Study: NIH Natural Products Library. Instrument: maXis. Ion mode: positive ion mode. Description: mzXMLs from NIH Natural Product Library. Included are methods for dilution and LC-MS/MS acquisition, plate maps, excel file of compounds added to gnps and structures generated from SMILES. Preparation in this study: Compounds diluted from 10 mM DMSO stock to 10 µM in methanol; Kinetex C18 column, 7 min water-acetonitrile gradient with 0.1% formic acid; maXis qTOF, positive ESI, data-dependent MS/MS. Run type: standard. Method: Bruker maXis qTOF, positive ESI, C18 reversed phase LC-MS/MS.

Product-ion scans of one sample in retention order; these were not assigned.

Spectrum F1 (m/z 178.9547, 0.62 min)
101.0024 1000
101.1782 156
102.0047 500
140.9532 78

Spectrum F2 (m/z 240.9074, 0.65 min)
105.9744 390
121.9969 339
127.0582 339
157.0224 415
162.9782 1000
162.9989 466

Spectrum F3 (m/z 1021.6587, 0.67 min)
285.1930 53
390.4151 53
582.8024 255
652.7676 298
678.6684 255
834.0047 362
873.6060 426
926.9577 53
943.1584 500
944.0048 1000
945.1521 117
945.2623 170
945.7090 277
945.9478 202

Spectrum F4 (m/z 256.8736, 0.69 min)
100.9681 350
116.9113 530
134.9529 1000
134.9783 340
178.9553 450
179.1710 460
188.9119 410
201.9339 440

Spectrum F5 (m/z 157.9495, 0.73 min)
96.0107 1000
98.9880 781
102.9294 875
108.9577 703
114.9675 797
116.0006 703
124.9713 859
134.9389 344
142.9855 578
144.9963 672

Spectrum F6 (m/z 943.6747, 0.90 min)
222.9025 1000
325.0150 932
345.9406 728
539.7735 614
617.5730 637
664.6533 819
743.6903 705
744.9990 250
808.3848 614
821.0131 477
890.7003 432
901.9799 659
913.7035 568

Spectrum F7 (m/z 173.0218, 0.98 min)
152.9514 543
156.9599 1000
164.4580 293

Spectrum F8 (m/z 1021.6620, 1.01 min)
269.1079 567
355.9813 52
641.0883 371
688.9671 186
701.0507 557
821.0814 485
826.7084 320
835.8668 93
839.8880 247
860.6409 175
889.7796 320
928.1868 278
943.6339 124
943.7745 103
943.9794 1000
944.1169 361
944.9774 495
945.0005 330
945.6954 206
945.9831 330

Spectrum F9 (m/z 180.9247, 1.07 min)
97.9677 337
101.0045 1000
112.9554 449
121.9966 275

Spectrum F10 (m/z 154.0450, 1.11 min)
102.9374 1000
116.9322 978
140.9815 244

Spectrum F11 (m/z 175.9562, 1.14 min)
100.0760 1000
106.9929 667
120.9415 530
128.1190 76
156.9647 621

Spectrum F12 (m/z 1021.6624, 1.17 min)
341.2822 53
395.6558 85
522.7747 404
562.9069 415
651.2495 351
668.1749 85
687.7424 383
755.7198 245
780.7192 447
886.9946 213
901.9471 255
943.9966 1000
944.0836 330
944.9932 724
969.7133 96
973.0878 426
1001.8943 160

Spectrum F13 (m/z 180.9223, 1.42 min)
97.9688 1000
98.0339 114
101.0041 333
118.8409 263
151.0008 316
154.9888 404

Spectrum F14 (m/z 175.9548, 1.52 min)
95.9795 500
130.0684 385
134.9458 333
138.9482 1000
156.9573 375
156.9773 354

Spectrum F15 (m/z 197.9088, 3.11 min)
97.9986 417
106.9887 483
136.9697 275
138.9333 461
138.9537 1000
156.9752 374
166.9537 527
174.9662 561
175.0104 483
183.1088 505

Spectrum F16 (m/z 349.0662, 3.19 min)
158.9313 845
187.0621 655
201.9116 810
232.9231 759
232.9657 1000
246.9832 500
256.1150 724
257.8826 724
285.8829 569
301.0092 828
305.0385 190
319.1403 155
331.1371 569

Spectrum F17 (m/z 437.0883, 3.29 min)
195.0088 981
217.0965 811
226.9386 94
241.8987 1000
241.9234 189
334.3827 547
387.0409 283
400.0978 679

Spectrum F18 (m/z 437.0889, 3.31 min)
217.1084 907
240.9000 744
267.9478 651
295.1916 884
305.1741 791
313.2057 977
339.2189 721
352.8838 1000
409.3270 744
430.7814 558

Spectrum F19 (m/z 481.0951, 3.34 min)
141.0078 871
217.0789 648
239.0808 241
240.0974 556
256.0035 1000
293.1808 537
307.8430 241
326.8232 667
332.9867 723
334.8597 593
352.8650 630
357.8436 723
381.9481 241
387.0880 463
456.3394 833
478.2630 352

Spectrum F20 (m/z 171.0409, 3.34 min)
120.2141 147
134.9392 1000

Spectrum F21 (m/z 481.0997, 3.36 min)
152.0643 1000
195.1088 925
220.9609 868
220.9816 339
234.9229 604
242.9057 887
258.9510 207
295.8585 868
311.2430 585
329.9066 622
388.8401 377
438.8905 358
467.0345 151
478.1234 660
478.9202 283
479.2382 490
479.5345 811

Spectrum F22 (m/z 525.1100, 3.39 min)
193.0903 1000
214.8531 776
284.9582 931
305.0940 500
322.9095 517
377.3062 586
384.7810 638
407.2436 672
428.8583 879
432.7993 431
467.7317 690
480.8322 86
482.2581 362
514.4776 86
521.7282 759

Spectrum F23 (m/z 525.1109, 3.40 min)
148.1918 714
148.8127 667
255.0837 476
256.8956 460
274.8820 429
284.2461 365
318.8555 444
321.2339 270
325.9491 683
335.0341 1000
345.3787 587
346.0818 444
349.1581 349
371.8898 698
376.8420 492
378.9468 571
388.8562 714
395.8214 429
398.1729 746
410.8458 635
426.7378 349
452.7321 698
453.9441 381
467.3396 397
468.7864 619
470.6973 571
500.7938 508
506.7395 540

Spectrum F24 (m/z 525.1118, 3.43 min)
164.9511 1000
218.8829 804
243.0079 882
248.9668 784
265.1042 196
267.0391 177
268.9451 882
287.1459 824
293.1702 412
295.9507 726
297.9434 784
322.0085 510
332.8556 921
356.3538 431
361.2888 549
398.2246 196
410.8498 235
421.4710 608
422.8777 608
439.9123 667
442.8099 392
445.1584 608
446.8523 843
465.1393 451
471.1681 726
521.6822 510
523.2562 588

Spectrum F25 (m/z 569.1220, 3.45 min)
145.0158 767
152.9443 583
156.9502 634
164.9871 1000
166.9486 617
167.0643 716
170.9583 784
181.0169 550
217.0731 300
256.8864 800
277.9564 866
310.9307 433
314.8667 517
322.2553 716
334.8779 500
341.2379 383
348.7755 667
351.1920 500
370.9812 483
385.8203 417
413.7641 700
415.2113 533
425.1651 400
433.7605 767
436.1514 784
442.1699 467
468.7654 333
524.6829 383

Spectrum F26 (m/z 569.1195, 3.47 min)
136.0047 623
158.9607 868
180.0914 736
183.0737 906
210.1068 944
211.1524 830
214.9376 528
246.9299 547
247.9004 245
255.0870 849
267.0490 981
270.1870 736
270.9826 434
276.1045 491
297.0785 510
297.3152 377
300.9537 321
303.9442 547
335.0417 566
336.8474 547
339.0500 660
347.9172 1000
370.9427 680
373.9617 434
389.0520 566
481.2750 453
493.9320 453
561.3395 453

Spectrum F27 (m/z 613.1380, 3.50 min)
112.0479 1000
124.1474 98
135.0061 785
148.9924 627
192.9380 922
260.9790 549
315.9197 608
318.6672 569
326.8697 981
331.8076 647
339.9226 785
354.0245 647
383.0453 804
392.1554 863
393.0150 922
418.9212 549
423.2012 765
431.9216 941
432.0002 549
432.4471 333
457.8197 530
460.7030 294
502.8805 588
555.1040 451
588.2496 863
593.2902 98
605.4814 196

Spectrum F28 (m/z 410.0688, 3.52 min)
107.0467 344
110.0701 370
119.9589 269
130.9691 462
132.0876 412
133.1028 244
135.0432 311
153.0698 378
160.1116 1000
161.1140 311
177.0993 395
177.9107 168
188.1026 277
193.9236 412
206.0131 445
212.9145 336
212.9697 319
217.1023 269
229.0994 227
248.1575 260
252.8827 328
272.9060 445
292.8333 235
298.9201 412
311.1693 252
315.9659 395
334.8669 168
379.8659 219

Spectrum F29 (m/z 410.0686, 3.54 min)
95.1004 29
99.1248 37
106.0693 41
117.0686 31
120.8827 38
124.1009 33
131.0845 50
133.1005 49
135.0419 31
146.9298 27
151.0524 31
152.0696 36
152.0843 41
152.9713 44
160.0816 38
160.1114 1000
161.1137 146
187.8822 36
188.1047 175
189.1103 48
192.0352 35
216.1093 41
224.0544 33
232.0096 38
261.9862 40
292.9047 27
314.9478 27
407.0306 28

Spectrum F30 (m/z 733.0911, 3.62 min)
141.1496 216
235.0968 245
239.0898 1000
240.0911 198
281.9891 245
320.9060 162
340.9105 150
370.8200 281
423.7707 234
429.0353 305
449.8151 144
463.5013 126
471.4146 48
502.8360 138
509.7460 60
517.2278 419
517.2351 126
517.2523 210
517.4680 78
518.2288 228
518.2640 341
518.3693 102
569.2515 245
580.9161 263
612.7761 162
620.9323 204
657.1384 150
731.3361 192

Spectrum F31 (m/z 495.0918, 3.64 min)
121.0752 330
129.0695 376
135.0800 491
143.0855 520
145.0986 474
146.0648 306
149.0652 318
157.0622 301
158.1067 312
163.0598 306
163.0852 347
163.1081 301
165.0686 289
169.1054 474
170.1056 364
181.0755 301
193.0983 330
195.1152 318
197.1241 387
199.1436 289
209.1342 589
212.1453 289
223.1483 358
243.1784 358
251.1751 410
269.1570 1000
279.1802 462
297.1876 861

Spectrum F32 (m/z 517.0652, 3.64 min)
151.0497 960
165.1044 857
185.0122 531
186.8739 531
203.0520 1000
229.8588 306
300.8842 878
355.1748 653
364.9522 960
389.1222 367
399.1583 755
433.1962 960
442.3031 245
512.3550 429

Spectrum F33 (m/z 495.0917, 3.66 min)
97.0275 530
109.0595 366
117.0666 805
119.0868 713
120.0852 506
130.0730 408
133.0990 524
135.1124 402
141.0659 427
143.0883 579
145.1028 488
155.0823 439
157.0964 372
159.1213 488
169.0978 439
181.1001 561
185.1313 622
197.1323 476
209.1330 518
210.1406 427
211.1474 860
223.1447 817
225.1548 512
227.0731 366
237.1656 390
251.1735 421
269.1838 469
297.1852 1000

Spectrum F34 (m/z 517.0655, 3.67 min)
96.0907 647
107.9525 74
180.0325 765
203.0507 1000
260.0280 485
297.0403 235
313.3388 617
329.4039 647
339.1705 456
358.8640 441
393.9702 412
449.1774 515
498.1558 367
509.9251 456

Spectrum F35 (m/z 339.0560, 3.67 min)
98.9781 274
110.0699 201
130.9621 250
131.0828 171
139.9861 287
155.0309 287
157.9614 104
160.1125 1000
175.1128 110
188.1047 274
190.9993 244
208.9426 244
219.9633 30
221.9143 384
247.0828 213
251.1761 219
303.1117 152

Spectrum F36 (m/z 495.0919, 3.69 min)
105.9498 209
107.0816 261
131.0806 179
145.0984 238
155.0835 225
167.0872 381
169.1018 271
171.0813 212
172.1225 199
181.0957 225
185.1287 258
193.1011 261
195.1150 229
197.1349 172
199.1465 212
207.1069 271
209.1334 199
213.1612 185
223.1472 467
236.2118 212
241.1537 179
251.1371 261
255.1483 288
261.1709 318
269.1469 338
269.1874 252
297.1856 1000
315.1962 252

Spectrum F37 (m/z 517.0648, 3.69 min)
156.9475 606
165.1761 636
203.0512 515
203.0725 667
226.8514 849
270.2261 212
355.1938 667
368.8524 364
396.3719 515
411.0192 333
420.2705 530
435.7394 1000
438.9777 485
440.8520 576
453.9525 379
474.9731 500
478.2318 621

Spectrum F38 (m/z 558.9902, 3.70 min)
145.9759 322
158.9611 279
201.1174 207
202.9222 307
228.9967 286
259.8708 293
288.8312 300
291.1257 193
325.1447 314
332.0898 436
335.1871 243
342.9934 307
345.2677 279
349.1171 129
371.0497 157
374.2078 107
385.9996 243
497.2902 279
502.2467 243
511.1576 236
517.2383 1000
518.2408 371
518.5955 150
520.2375 136
535.2235 236
535.2496 307
535.9662 186
546.9606 200

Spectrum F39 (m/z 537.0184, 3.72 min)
109.0659 147
127.0336 213
130.9850 243
147.0435 1000
148.0514 177
149.1188 151
151.0328 158
157.0998 165
179.0727 213
183.1249 169
185.1478 154
197.1351 158
241.0852 180
243.1508 202
255.1792 162
261.0724 191
270.1870 147
272.8138 125
291.0886 188
292.0877 147
297.1848 151
306.8868 140
308.9613 202
317.1982 151
360.0719 143
406.0273 184
436.4885 129
495.2657 162

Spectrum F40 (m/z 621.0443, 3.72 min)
98.9802 389
107.0481 1000
108.0519 380
109.0659 463
118.9778 481
121.0666 407
125.0249 389
129.0696 435
140.0640 491
147.0770 500
151.0420 417
165.0563 667
167.0719 426
168.0770 481
176.9986 398
191.0628 389
225.0237 491
241.1192 472
242.0874 407
261.1013 426
280.9607 556
296.0639 417
329.0251 398
367.0354 426
387.2483 444
392.1516 398
408.8596 435
517.2281 491

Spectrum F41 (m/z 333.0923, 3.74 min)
105.0669 500
109.0598 479
120.0943 521
121.0668 489
125.0296 404
128.0687 532
131.0883 553
131.1060 649
133.0961 458
135.0781 404
137.0584 458
155.0809 702
166.0807 585
169.0641 575
176.9750 436
181.1028 511
207.0173 638
211.1427 968
223.1500 415
237.1707 1000
253.1616 468
269.1595 542
269.1987 606
272.8932 436
279.1777 479
287.0622 489
316.1963 489
331.2158 468

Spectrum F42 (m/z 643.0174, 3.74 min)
181.0278 461
199.1470 338
215.0780 315
220.9287 231
221.0441 231
227.9323 362
232.0675 238
233.9876 354
283.0935 285
319.0623 300
337.1658 377
379.1099 354
395.1533 269
400.1938 254
403.0930 238
404.1212 238
410.1451 323
411.1442 1000
412.1320 261
414.1695 362
444.8487 246
450.1620 277
465.1746 246
476.1591 215
481.1771 615
482.1923 277
517.2535 338
618.1541 300

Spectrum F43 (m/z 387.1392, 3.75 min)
143.0716 432
147.0459 522
149.1312 360
178.1195 775
179.0862 198
204.8039 306
205.1289 1000
206.1333 243
247.0679 414
272.8932 279
278.8201 252
285.1971 360
323.2139 162
327.2446 252
352.0171 369
385.2188 351

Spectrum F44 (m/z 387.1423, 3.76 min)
134.1473 192
147.0553 152
148.9536 100
149.0240 196
178.1178 176
179.1232 264
205.1305 1000
205.9102 36
206.1416 176
282.8754 104
331.1730 164

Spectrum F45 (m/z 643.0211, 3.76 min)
133.9836 227
165.0585 159
186.0642 217
187.0374 208
210.9529 208
219.0980 242
233.0717 300
283.0930 179
288.9295 164
304.8748 188
311.2429 188
330.0475 237
411.1425 1000
412.1495 633
414.8130 169
434.1002 184
449.1652 213
451.1499 159
452.1566 280
472.8763 213
481.1727 773
481.2226 246
482.1809 193
483.1980 179
484.9627 188
517.2189 193
517.2596 159
558.2833 188

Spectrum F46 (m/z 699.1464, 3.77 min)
149.9877 207
180.9819 117
203.0499 133
205.1294 623
206.1473 154
209.1184 229
223.1466 234
288.0269 133
290.0741 202
339.9777 106
385.2572 229
417.4724 133
417.7855 149
429.1219 207
431.1734 149
444.1807 154
452.1735 170
478.9506 176
517.2377 1000
517.3185 197
517.9434 197
518.2322 282
520.2560 218
536.2438 149
638.8441 128
651.2130 165
665.2499 160
695.1363 181

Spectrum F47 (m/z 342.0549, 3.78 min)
105.0361 109
107.0465 106
127.0222 103
127.9278 131
135.0432 1000
135.1193 50
136.0445 161
151.0252 114
163.0775 109
164.0626 114
172.0788 109
179.1070 131
188.0702 103
208.1235 145
215.9568 84
240.0846 86
240.1740 81
263.1277 97
331.2197 78

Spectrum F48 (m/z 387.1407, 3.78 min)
121.0971 262
127.0401 262
130.0185 67
153.8832 274
169.0455 165
171.0933 207
178.1147 256
184.1738 116
204.9998 67
205.1303 1000
206.1272 232
207.0538 183
213.1059 219
224.1494 262
248.8598 207
255.1089 305
282.1291 201
283.1027 116
285.0450 268
302.1006 232
305.7856 152
340.1351 207
358.9921 226

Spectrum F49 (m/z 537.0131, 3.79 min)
105.0666 82
119.0498 107
134.0895 92
147.0432 1000
148.0469 407
149.0481 99
155.0879 84
169.1102 82
176.9957 92
179.0709 202
180.0698 84
217.1635 84
225.1577 84
237.1026 80
241.1899 97
248.9320 113
253.1956 88
255.0485 130
257.1475 107
261.1653 95
279.1750 92
280.1868 168
291.0858 174
297.1862 233
298.1802 84
342.8604 92
416.9067 118
495.3167 95

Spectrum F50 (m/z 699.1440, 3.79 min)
158.9986 141
177.0460 188
178.1143 162
180.9737 154
202.9561 278
203.0497 171
203.0695 167
205.1244 474
206.1342 162
252.1738 171
276.9315 150
284.0847 171
295.8546 209
297.0094 132
331.0639 154
349.0908 150
370.9881 188
378.2107 145
393.9305 175
452.0714 175
481.2045 188
517.2390 1000
518.2423 346
518.7810 158
547.9381 184
559.1481 132
644.2474 179
656.2551 150

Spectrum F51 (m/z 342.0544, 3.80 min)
94.9994 78
98.9802 97
105.0402 68
110.0617 60
114.9442 42
131.9800 125
134.9229 72
135.0436 1000
136.0453 64
146.0818 103
161.1038 80
176.0650 81
188.0786 68
191.0903 101
198.9556 80
203.0584 58
206.1187 62
217.0201 83
221.9293 113
223.1466 111
225.0711 95
237.0170 58
241.0387 74
298.9887 66
334.0877 78
